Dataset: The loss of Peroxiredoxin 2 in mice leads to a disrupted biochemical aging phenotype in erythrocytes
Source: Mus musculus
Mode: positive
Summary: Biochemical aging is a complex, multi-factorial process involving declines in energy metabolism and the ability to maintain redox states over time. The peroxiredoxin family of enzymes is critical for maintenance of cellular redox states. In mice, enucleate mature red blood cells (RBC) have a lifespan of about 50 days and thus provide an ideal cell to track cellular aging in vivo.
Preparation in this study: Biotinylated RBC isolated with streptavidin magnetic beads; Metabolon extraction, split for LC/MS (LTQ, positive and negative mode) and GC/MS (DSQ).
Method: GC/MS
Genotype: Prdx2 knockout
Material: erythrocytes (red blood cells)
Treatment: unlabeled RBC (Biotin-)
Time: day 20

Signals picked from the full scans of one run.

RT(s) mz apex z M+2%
636 92.1 3.8e6 1 1
636 91.1 2.8e6 - -
636 246.3 5.3e5 1 -
636 57.1 3.9e5 1 -
638 204.2 5.0e5 - -
638 73.1 1.8e6 1 -
638 191.2 8.3e5 1 14
638 189.1 5.7e5 - -
638 217.2 3.8e5 1 14
643 154.1 7.4e5 - -
644 173.0 4.1e5 - -
644 73.0 5.9e6 1 8
644 174.2 3.8e6 - -
644 317.3 3.1e6 1 17
644 156.2 1.6e6 1 13
644 128.1 1.2e6 - -
644 230.2 9.8e5 1 12
644 175.2 8.6e5 - -
644 147.1 8.5e5 - -
644 72.2 6.2e5 - -
644 316.3 5.2e5 - -
644 173.5 5.1e5 - -
644 146.2 4.4e5 - -
644 100.1 4.2e5 - -
644 228.3 4.0e5 - -
644 86.1 3.9e5 - -
659 204.1 3.9e7 1 8
659 73.0 2.5e7 1 6
659 191.1 1.1e7 1 7
659 217.1 7.5e6 1 11
659 147.1 6.6e6 1 11
659 203.2 3.2e6 - -
659 189.2 2.6e6 - -
659 129.1 1.7e6 - -
659 133.1 1.3e6 1 13
659 202.3 1.2e6 - -
659 103.0 1.1e6 1 8
659 207.1 1.0e6 1 -
659 305.2 9.4e5 - -
659 231.2 7.9e5 - -
659 201.2 7.0e5 - -
659 188.3 6.7e5 - -
659 131.1 6.7e5 - -
659 291.1 5.6e5 - -
659 215.2 4.9e5 - -
659 128.5 4.9e5 - -
659 145.3 4.7e5 - -
659 319.2 4.5e5 - -
659 216.0 4.3e5 - -
659 143.1 4.1e5 - -
659 306.2 4.1e5 - -
659 243.1 3.7e5 1 21
659 116.1 3.7e5 - -
659 59.1 3.7e5 1 10
660 190.3 1.3e6 - -
660 117.0 1.1e6 1 15
660 146.4 5.6e5 - -
660 71.9 6.1e5 - -
663 204.1 4.2e5 - -
667 217.2 4.1e5 1 10
681 73.0 3.5e6 - -
681 117.1 2.1e6 1 5
681 313.3 2.1e6 1 9
681 75.0 1.5e6 1 9
681 132.1 8.4e5 - -
681 129.1 8.2e5 - -
681 145.1 7.0e5 1 -
681 74.2 5.6e5 - -
681 116.1 5.4e5 - -
681 55.1 5.0e5 - -
681 131.1 4.2e5 - -
682 116.6 5.5e5 - -
692 73.0 1.9e6 1 -
692 305.2 1.4e6 1 15
692 217.2 1.2e6 1 10
692 147.1 8.6e5 1 -
692 318.2 6.3e5 - -
692 191.2 5.3e5 1 16
693 315.2 3.7e5 1 -
694 320.2 6.3e5 1 14
694 189.0 3.7e5 - -
694 204.2 9.8e5 - -
694 191.2 4.1e5 - -
697 92.1 4.9e6 1 2
697 91.1 3.8e6 - -
697 274.4 8.5e5 1 3
697 57.1 6.1e5 1 11
697 55.2 4.2e5 - -
697 133.0 5.5e5 - -
697 73.1 1.7e6 1 22
697 217.2 9.2e5 1 14
697 299.1 7.4e5 1 10
697 357.2 6.2e5 1 11
697 315.2 4.9e5 1 25
715 299.1 3.5e6 1 12
715 73.0 3.2e6 1 14
715 211.1 1.8e6 1 14
715 297.1 1.7e6 - -
715 315.1 8.1e5 1 16
715 147.1 7.7e5 - -
